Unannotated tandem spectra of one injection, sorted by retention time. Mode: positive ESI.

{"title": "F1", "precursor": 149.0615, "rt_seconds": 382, "peaks": [[149.059, 1000], [107.064, 27], [106.037, 26], [105.033, 130], [96.080, 38]]}

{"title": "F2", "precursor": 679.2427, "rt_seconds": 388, "peaks": [[677.420, 36], [677.386, 31], [676.530, 31], [639.281, 42], [623.076, 34], [578.921, 35], [558.063, 35], [539.536, 35], [539.357, 49], [538.518, 70], [382.947, 32], [369.151, 34], [367.139, 99], [366.138, 249], [365.137, 1000], [338.109, 155], [338.059, 32], [337.103, 559], [302.830, 31], [184.076, 91], [168.062, 30], [138.055, 34]]}

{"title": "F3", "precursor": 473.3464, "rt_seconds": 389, "peaks": [[473.345, 1000], [470.273, 64], [468.032, 94], [466.842, 61], [465.366, 106], [438.129, 81], [401.262, 56], [391.997, 75], [383.205, 100], [369.295, 89], [353.144, 61], [337.104, 114], [325.966, 86], [308.906, 64], [159.001, 61], [155.062, 81], [137.070, 61], [136.003, 81], [135.040, 67], [117.091, 61], [98.101, 86], [90.975, 81]]}

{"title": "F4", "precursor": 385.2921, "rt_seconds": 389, "peaks": [[385.293, 1000], [381.338, 60], [364.983, 55], [352.021, 63], [351.226, 65], [340.143, 75], [334.328, 60], [294.971, 43], [294.845, 190], [258.114, 63], [236.930, 55], [235.803, 100], [233.226, 58], [224.128, 40], [209.055, 45], [199.150, 40], [198.963, 65], [180.072, 73], [153.059, 58], [151.078, 65], [134.987, 45]]}

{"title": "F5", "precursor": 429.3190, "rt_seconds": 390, "peaks": [[429.320, 1000], [427.368, 68], [425.967, 100], [420.240, 51], [387.264, 74], [373.257, 122], [347.308, 55], [320.050, 58], [316.126, 71], [311.292, 74], [299.941, 96], [282.001, 61], [255.057, 71], [254.060, 74], [245.953, 74], [226.941, 87], [205.096, 100], [201.075, 55], [195.098, 180], [183.031, 87], [153.093, 68], [135.080, 58]]}

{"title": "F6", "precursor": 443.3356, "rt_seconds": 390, "peaks": [[443.336, 1000], [441.339, 111], [435.045, 75], [428.952, 69], [428.236, 85], [403.071, 92], [390.171, 92], [360.936, 111], [350.067, 72], [344.943, 69], [311.163, 102], [273.955, 72], [259.033, 69], [247.046, 89], [219.013, 95], [187.988, 82], [174.897, 72], [166.062, 79], [139.003, 62], [127.108, 79], [100.113, 164], [83.085, 92]]}

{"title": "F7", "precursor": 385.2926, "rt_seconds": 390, "peaks": [[385.291, 1000], [383.197, 90], [324.075, 77], [309.116, 109], [299.945, 68], [275.004, 90], [219.027, 61], [130.998, 61], [127.150, 87], [121.066, 71], [101.060, 64]]}

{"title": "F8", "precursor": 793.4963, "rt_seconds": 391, "peaks": [[793.500, 1000], [791.568, 90], [789.528, 93], [788.560, 85], [748.504, 90], [747.797, 85], [747.487, 170], [711.039, 70], [698.104, 70], [634.067, 90], [498.893, 93], [478.100, 85], [475.046, 125], [371.024, 70], [337.112, 142], [322.775, 68], [303.883, 97], [292.097, 80], [184.074, 90], [142.022, 75], [133.089, 85], [83.083, 83]]}

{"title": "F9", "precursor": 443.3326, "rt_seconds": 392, "peaks": [[443.333, 1000], [438.003, 55], [436.915, 65], [410.062, 45], [405.014, 50], [402.690, 112], [399.246, 57], [382.063, 62], [370.372, 50], [357.237, 60], [341.915, 50], [337.107, 127], [310.811, 47], [308.986, 50], [300.982, 52], [267.289, 77], [260.915, 45], [183.057, 47], [133.054, 55], [125.977, 84], [116.998, 104], [105.065, 40]]}

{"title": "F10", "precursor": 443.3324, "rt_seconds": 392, "peaks": [[443.334, 1000], [441.358, 51], [441.253, 46], [433.215, 40], [420.997, 71], [401.157, 55], [363.213, 38], [360.101, 44], [347.219, 35], [342.075, 62], [269.952, 71], [268.112, 38], [249.108, 40], [201.032, 53], [159.003, 53], [101.062, 64], [96.092, 71]]}

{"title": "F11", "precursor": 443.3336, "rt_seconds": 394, "peaks": [[443.335, 1000], [422.900, 42], [410.019, 24], [400.078, 35], [376.992, 38], [352.125, 41], [350.835, 29], [332.936, 30], [306.280, 27], [306.038, 45], [255.156, 38], [241.147, 26], [240.184, 30], [237.108, 36], [235.128, 29], [197.012, 32], [192.948, 53], [172.087, 24], [135.001, 27], [119.860, 51], [119.082, 35]]}

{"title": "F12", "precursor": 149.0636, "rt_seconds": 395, "peaks": [[149.060, 1000], [123.063, 21], [105.034, 156]]}

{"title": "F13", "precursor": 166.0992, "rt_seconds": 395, "peaks": [[166.097, 784], [162.004, 58], [149.096, 80], [148.088, 36], [145.012, 36], [142.979, 54], [133.045, 91], [125.993, 76], [125.086, 69], [125.063, 103], [124.087, 1000], [107.063, 87], [84.046, 45]]}

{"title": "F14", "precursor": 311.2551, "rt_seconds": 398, "peaks": [[311.254, 1000], [309.325, 60], [309.199, 97], [301.239, 134], [295.185, 64], [277.143, 81], [258.192, 64], [255.131, 84], [243.007, 84], [237.113, 101], [223.085, 81], [213.089, 64], [182.074, 67], [149.057, 124], [148.086, 91], [125.026, 67], [100.109, 67]]}

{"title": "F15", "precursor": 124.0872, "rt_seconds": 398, "peaks": [[124.086, 1000], [122.443, 20]]}

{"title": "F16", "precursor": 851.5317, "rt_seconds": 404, "peaks": [[851.541, 1000], [848.556, 73], [839.906, 61], [807.566, 71], [805.531, 124], [747.500, 100], [680.989, 100], [638.871, 71], [556.273, 61], [552.292, 63], [519.191, 78], [387.872, 58], [380.947, 80], [286.979, 85], [253.920, 88], [243.786, 61], [212.108, 83], [206.199, 66], [190.011, 83], [189.044, 63], [164.115, 61], [124.121, 66]]}

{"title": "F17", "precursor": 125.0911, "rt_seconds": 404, "peaks": [[118.959, 500], [107.060, 500], [98.067, 565], [84.961, 1000], [84.043, 978], [83.060, 478]]}

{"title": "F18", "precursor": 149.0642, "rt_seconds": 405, "peaks": [[123.087, 98], [105.034, 1000], [90.976, 107]]}

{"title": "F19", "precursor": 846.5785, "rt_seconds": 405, "peaks": [[846.578, 853], [805.523, 456], [747.488, 180], [604.635, 106], [600.513, 101], [486.964, 161], [470.188, 129], [457.882, 101], [437.203, 101], [379.113, 166], [374.878, 111], [351.082, 101], [319.208, 134], [316.150, 115], [287.124, 111], [273.073, 138], [247.165, 115], [219.968, 157], [203.129, 359], [188.092, 189], [117.090, 101], [87.045, 1000]]}

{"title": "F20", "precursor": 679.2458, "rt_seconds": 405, "peaks": [[677.410, 90], [639.278, 44], [538.502, 77], [537.500, 69], [536.544, 36], [495.257, 40], [389.117, 34], [369.384, 50], [367.149, 44], [366.137, 254], [366.088, 46], [365.138, 1000], [363.131, 51], [338.108, 121], [337.104, 483], [337.067, 36], [264.268, 46], [239.153, 34], [226.948, 33], [185.989, 40], [184.075, 59], [142.859, 44]]}

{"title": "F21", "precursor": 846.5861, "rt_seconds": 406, "peaks": [[846.577, 1000], [805.523, 174], [778.566, 124], [750.818, 184], [577.528, 134], [506.841, 174], [448.401, 144], [435.907, 124], [435.880, 154], [413.027, 199], [411.300, 134], [339.931, 159], [339.287, 124], [337.102, 164], [309.059, 169], [303.038, 159], [296.707, 134], [204.133, 144], [194.959, 134], [154.095, 129], [87.045, 542], [83.092, 159]]}

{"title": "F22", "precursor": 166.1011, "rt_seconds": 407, "peaks": [[162.008, 54], [149.068, 56], [148.087, 116], [143.993, 71], [138.994, 88], [124.087, 1000], [84.960, 172], [83.059, 127], [80.947, 85]]}

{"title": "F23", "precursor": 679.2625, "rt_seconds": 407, "peaks": [[677.396, 78], [623.446, 42], [557.520, 38], [539.540, 36], [538.529, 90], [537.406, 61], [503.150, 33], [495.224, 33], [465.465, 33], [464.043, 33], [366.141, 261], [365.135, 1000], [339.111, 61], [338.110, 145], [337.107, 616], [333.080, 35], [300.260, 42], [243.104, 64], [200.950, 35], [184.075, 33], [163.072, 50], [156.969, 86]]}

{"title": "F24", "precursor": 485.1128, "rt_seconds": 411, "peaks": [[485.107, 1000], [483.300, 78], [483.243, 159], [475.465, 84], [470.169, 78], [466.171, 81], [381.272, 144], [376.309, 81], [369.270, 100], [345.077, 84], [337.410, 109], [337.103, 369], [322.860, 81], [317.195, 88], [313.269, 100], [268.949, 137], [249.245, 109], [233.083, 75], [182.971, 109], [109.005, 100], [93.072, 91], [88.106, 119]]}

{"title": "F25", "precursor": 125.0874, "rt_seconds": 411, "peaks": [[83.064, 1000]]}

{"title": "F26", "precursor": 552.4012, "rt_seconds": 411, "peaks": [[552.406, 1000], [483.267, 228], [449.092, 228], [419.976, 297], [409.042, 228], [404.018, 366], [365.152, 366], [350.269, 317], [338.106, 238], [337.119, 772], [298.981, 218], [289.053, 356], [288.911, 218], [271.062, 257], [244.163, 376], [233.173, 198], [215.138, 287], [175.136, 218], [157.103, 555], [118.002, 208], [117.080, 317], [90.974, 257]]}

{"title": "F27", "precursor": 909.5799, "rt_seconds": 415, "peaks": [[909.573, 1000], [907.671, 44], [907.612, 48], [906.629, 81], [905.622, 99], [905.556, 62], [863.585, 99], [862.871, 56], [817.552, 44], [729.814, 52], [719.555, 48], [689.506, 56], [673.271, 43], [526.888, 43], [520.919, 44], [345.939, 66], [325.156, 54], [291.880, 41], [235.201, 60], [184.072, 50], [120.984, 46], [87.045, 44]]}

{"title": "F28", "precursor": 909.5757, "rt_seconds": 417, "peaks": [[909.580, 1000], [907.625, 62], [906.635, 68], [905.616, 91], [865.580, 46], [863.569, 65], [672.912, 46], [601.247, 46], [535.205, 44], [510.885, 50], [460.931, 33], [427.913, 53], [396.947, 35], [374.764, 33], [320.224, 46], [288.923, 44], [261.167, 37], [204.138, 40], [203.132, 40], [184.019, 47], [107.070, 49], [87.045, 59]]}

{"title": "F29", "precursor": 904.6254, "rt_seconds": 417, "peaks": [[904.620, 497], [863.587, 254], [857.714, 160], [815.122, 166], [805.522, 177], [783.895, 142], [778.756, 148], [672.860, 183], [668.771, 154], [613.291, 136], [594.533, 154], [593.824, 136], [589.039, 136], [341.300, 142], [337.208, 142], [337.102, 254], [319.166, 219], [266.124, 142], [230.001, 160], [217.043, 172], [203.124, 142], [87.045, 1000]]}

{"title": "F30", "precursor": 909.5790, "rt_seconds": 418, "peaks": [[909.576, 1000], [906.984, 45], [906.805, 40], [906.659, 36], [905.617, 111], [864.598, 55], [863.618, 58], [863.564, 132], [805.534, 38], [799.989, 36], [773.797, 36], [763.505, 38], [738.638, 36], [734.094, 36], [728.378, 36], [663.713, 37], [611.496, 38], [609.924, 36], [517.130, 43], [470.708, 36], [300.983, 41], [145.085, 40]]}

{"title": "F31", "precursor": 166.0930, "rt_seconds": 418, "peaks": [[149.068, 104], [148.084, 46], [147.084, 39], [147.040, 42], [125.089, 35], [125.070, 32], [124.086, 1000], [123.054, 32], [84.960, 96], [84.038, 32], [81.043, 44], [80.949, 35], [74.878, 28]]}

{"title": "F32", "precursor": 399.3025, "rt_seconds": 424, "peaks": [[397.319, 564], [388.001, 692], [378.456, 692], [376.146, 718], [367.987, 513], [367.957, 564], [357.992, 615], [357.229, 564], [340.886, 641], [337.098, 974], [332.954, 974], [299.107, 743], [262.889, 692], [255.160, 692], [255.122, 615], [254.985, 564], [209.920, 795], [191.958, 538], [143.010, 692], [129.112, 667], [123.027, 795], [120.999, 1000]]}

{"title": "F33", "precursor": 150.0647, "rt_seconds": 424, "peaks": [[150.064, 1000], [133.064, 181], [131.929, 155], [108.910, 172], [105.065, 172], [105.033, 474], [93.072, 172]]}

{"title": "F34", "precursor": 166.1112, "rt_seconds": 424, "peaks": [[151.012, 42], [149.090, 68], [148.088, 212], [139.086, 55], [133.030, 81], [126.067, 34], [125.989, 89], [125.112, 66], [125.082, 93], [124.086, 1000], [108.054, 59], [106.039, 76]]}

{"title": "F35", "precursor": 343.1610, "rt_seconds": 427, "peaks": [[341.201, 73], [341.157, 76], [302.137, 53], [290.980, 87], [290.197, 67], [257.036, 56], [252.905, 45], [227.102, 45], [164.080, 104], [163.075, 1000], [153.095, 90], [134.999, 70], [105.033, 199]]}

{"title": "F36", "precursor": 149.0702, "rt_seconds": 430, "peaks": [[130.991, 204], [107.076, 212], [105.032, 1000]]}

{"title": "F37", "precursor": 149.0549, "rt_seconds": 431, "peaks": [[123.965, 146], [105.031, 1000]]}

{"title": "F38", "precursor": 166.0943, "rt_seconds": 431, "peaks": [[166.098, 1000], [151.011, 71], [149.077, 51], [148.071, 49], [126.077, 36], [125.087, 89], [124.088, 665], [84.051, 85]]}

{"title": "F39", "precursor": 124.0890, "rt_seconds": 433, "peaks": [[124.086, 1000], [107.060, 13], [83.060, 37], [80.051, 11]]}

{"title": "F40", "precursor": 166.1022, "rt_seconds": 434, "peaks": [[148.085, 221], [125.089, 66], [125.070, 136], [124.087, 1000], [124.054, 92], [109.069, 52], [84.961, 64], [84.044, 64]]}

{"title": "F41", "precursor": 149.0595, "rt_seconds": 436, "peaks": [[149.059, 1000], [105.036, 213], [105.015, 45]]}

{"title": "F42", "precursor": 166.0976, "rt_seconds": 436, "peaks": [[166.097, 1000], [163.092, 70], [159.966, 46], [150.065, 58], [144.000, 40], [136.047, 46], [125.079, 62], [124.085, 612], [123.093, 38]]}

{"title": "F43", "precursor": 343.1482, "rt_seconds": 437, "peaks": [[341.226, 163], [321.934, 54], [304.104, 61], [280.031, 75], [266.250, 102], [243.057, 58], [239.116, 54], [210.988, 58], [165.073, 88], [164.076, 153], [163.077, 1000], [117.999, 58], [107.063, 64], [105.043, 102], [105.030, 85], [97.888, 98], [97.097, 58]]}

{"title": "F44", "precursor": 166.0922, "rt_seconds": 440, "peaks": [[149.071, 63], [148.082, 58], [135.089, 56], [125.082, 66], [124.087, 1000], [123.056, 58], [121.056, 58], [84.959, 89], [84.046, 66], [83.060, 81]]}

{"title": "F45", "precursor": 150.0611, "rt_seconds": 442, "peaks": [[150.064, 1000], [136.042, 255], [134.067, 217], [111.054, 189], [105.032, 321]]}

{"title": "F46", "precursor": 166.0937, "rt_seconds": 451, "peaks": [[166.096, 602], [161.014, 36], [150.065, 32], [149.102, 64], [149.082, 64], [148.087, 49], [125.074, 156], [124.087, 1000], [120.981, 51], [102.972, 133], [85.974, 36], [80.947, 66]]}

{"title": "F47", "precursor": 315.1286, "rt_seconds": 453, "peaks": [[313.224, 28], [313.166, 34], [230.154, 25], [230.110, 21], [222.159, 34], [192.077, 29], [183.061, 27], [150.057, 144], [149.060, 1000], [149.015, 34], [105.034, 181], [105.012, 31], [95.051, 32]]}

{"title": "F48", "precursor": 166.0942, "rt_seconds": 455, "peaks": [[150.065, 48], [138.073, 53], [125.074, 58], [125.049, 61], [124.086, 1000], [123.088, 82], [123.073, 79], [107.057, 66], [86.058, 45], [84.047, 69], [81.041, 69], [80.948, 58]]}

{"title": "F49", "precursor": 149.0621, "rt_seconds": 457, "peaks": [[149.060, 1000], [133.064, 64], [124.968, 62], [106.036, 33], [105.031, 203], [91.053, 35]]}

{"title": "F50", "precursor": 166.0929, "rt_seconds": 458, "peaks": [[166.096, 1000], [150.057, 25], [149.088, 35], [148.077, 26], [127.087, 38], [125.987, 40], [125.083, 94], [124.087, 763], [124.057, 23], [123.090, 35], [107.996, 26], [107.059, 113], [84.046, 74], [82.027, 32]]}

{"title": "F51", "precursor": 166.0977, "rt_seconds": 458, "peaks": [[166.098, 1000], [149.071, 37], [148.088, 132], [139.041, 25], [125.080, 111], [124.086, 617], [95.089, 34], [83.058, 31]]}

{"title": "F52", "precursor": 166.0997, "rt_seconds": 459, "peaks": [[166.096, 1000], [150.060, 35], [149.065, 27], [148.088, 72], [148.071, 39], [127.088, 35], [125.076, 70], [124.087, 688], [124.056, 32], [111.086, 32], [107.057, 29], [107.006, 45], [84.047, 55]]}

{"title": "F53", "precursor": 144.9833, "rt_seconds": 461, "peaks": [[144.981, 290], [121.966, 1000], [121.927, 29], [104.045, 109], [85.040, 156]]}

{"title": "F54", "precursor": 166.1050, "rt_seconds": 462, "peaks": [[162.003, 48], [151.006, 72], [148.085, 125], [142.010, 62], [139.096, 52], [126.098, 32], [125.084, 112], [124.086, 1000], [124.061, 50], [107.065, 88], [85.040, 94], [84.064, 46], [84.044, 50]]}

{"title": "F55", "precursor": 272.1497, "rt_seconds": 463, "peaks": [[270.278, 1000], [270.137, 121], [255.092, 62], [254.118, 98], [232.137, 95], [230.158, 68], [230.133, 71], [229.124, 74], [227.043, 65], [225.138, 68], [215.117, 59], [214.094, 59], [189.117, 71], [184.886, 47], [172.090, 118], [148.085, 68], [141.164, 86], [132.079, 83], [85.103, 107]]}

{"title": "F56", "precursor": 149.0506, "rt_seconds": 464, "peaks": [[135.079, 348], [126.974, 435], [124.969, 435], [123.967, 667], [106.040, 290], [105.031, 1000], [105.005, 333]]}

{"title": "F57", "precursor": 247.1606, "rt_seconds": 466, "peaks": [[247.163, 43], [221.155, 43], [215.028, 36], [208.067, 51], [206.142, 66], [191.020, 77], [190.104, 43], [189.137, 43], [189.112, 104], [188.121, 47], [188.101, 55], [188.079, 60], [169.091, 40], [165.119, 58], [152.103, 47], [148.087, 51], [147.055, 51], [133.084, 51], [125.091, 62], [124.086, 1000], [107.054, 58]]}

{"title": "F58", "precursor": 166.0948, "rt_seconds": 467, "peaks": [[166.097, 1000], [151.025, 52], [148.104, 33], [125.085, 78], [125.076, 57], [124.087, 878], [124.047, 42], [107.060, 54], [84.962, 24], [84.044, 37], [83.058, 33]]}

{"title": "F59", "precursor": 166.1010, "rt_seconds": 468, "peaks": [[166.098, 1000], [150.068, 24], [149.077, 18], [149.056, 22], [148.085, 124], [141.102, 41], [138.063, 28], [125.091, 32], [125.068, 52], [124.087, 852], [116.967, 28], [107.059, 55], [86.058, 35], [84.066, 23], [82.028, 31]]}

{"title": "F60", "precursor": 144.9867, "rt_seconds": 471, "peaks": [[131.961, 105], [131.942, 26], [131.069, 40], [123.974, 39], [123.920, 26], [121.965, 1000], [121.942, 76], [104.048, 92], [92.922, 50], [86.041, 32], [85.034, 42]]}

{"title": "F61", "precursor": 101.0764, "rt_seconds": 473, "peaks": [[84.087, 1000], [83.084, 720]]}

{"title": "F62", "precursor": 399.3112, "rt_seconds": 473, "peaks": [[399.309, 1000], [397.328, 59], [387.016, 91], [384.245, 85], [377.989, 113], [357.195, 71], [341.161, 68], [338.044, 59], [337.104, 82], [281.137, 62], [275.167, 68], [265.094, 65], [255.104, 96], [254.132, 62], [213.051, 57], [183.052, 57], [147.009, 62], [128.953, 62], [124.937, 57], [122.103, 71], [107.058, 71], [80.950, 79]]}

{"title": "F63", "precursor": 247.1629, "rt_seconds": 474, "peaks": [[230.143, 68], [206.149, 77], [189.100, 50], [188.990, 50], [171.988, 56], [165.116, 257], [148.081, 136], [124.087, 1000], [106.083, 65], [106.064, 65], [83.063, 74], [80.951, 74]]}

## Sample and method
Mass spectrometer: impact
Study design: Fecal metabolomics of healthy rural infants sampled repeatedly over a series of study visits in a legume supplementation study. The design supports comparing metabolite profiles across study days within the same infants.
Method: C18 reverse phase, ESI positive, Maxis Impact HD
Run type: blank
Study: Malawi Legume Study
